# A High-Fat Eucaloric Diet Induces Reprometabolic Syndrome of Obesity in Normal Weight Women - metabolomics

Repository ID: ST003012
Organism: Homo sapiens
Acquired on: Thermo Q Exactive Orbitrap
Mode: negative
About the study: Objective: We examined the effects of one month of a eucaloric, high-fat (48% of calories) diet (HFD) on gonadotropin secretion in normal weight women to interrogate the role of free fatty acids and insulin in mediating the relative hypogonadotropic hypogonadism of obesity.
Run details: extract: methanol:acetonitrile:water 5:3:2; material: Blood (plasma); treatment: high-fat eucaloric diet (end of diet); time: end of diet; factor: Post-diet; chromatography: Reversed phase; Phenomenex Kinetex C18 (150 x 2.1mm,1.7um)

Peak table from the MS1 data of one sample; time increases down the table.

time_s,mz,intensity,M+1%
102,160.917,3.5e4,-
102,92.964,3.0e4,-
102,132.029,2.9e4,-
102,178.962,2.9e4,-
102,117.066,2.8e4,-
102,97.003,2.7e4,-
102,415.125,2.6e4,-
102,168.972,2.6e4,-
102,309.080,2.5e4,-
102,300.912,2.3e4,-
102,106.013,2.3e4,-
102,234.872,2.2e4,-
102,142.025,2.0e4,-
102,118.013,1.9e4,-
102,139.943,1.9e4,-
102,93.027,1.9e4,-
102,272.821,1.8e4,-
102,144.975,1.8e4,-
102,239.871,1.6e4,-
102,116.979,1.5e4,-
102,145.024,1.5e4,-
102,164.956,1.5e4,-
102,154.935,1.4e4,-
102,254.906,1.4e4,-
102,211.060,1.4e4,-
102,220.944,1.3e4,-
102,182.988,1.3e4,-
102,148.918,1.2e4,-
102,250.906,1.2e4,-
102,112.027,1.1e4,-
102,132.922,3.1e5,-
102,115.050,3.0e5,-
102,100.003,1.1e5,-
102,100.984,1.1e5,-
102,88.003,9.9e4,-
102,103.002,8.3e4,-
102,115.014,4.7e4,-
102,195.086,4.2e4,-
102,150.961,2.6e4,-
102,237.871,2.2e4,-
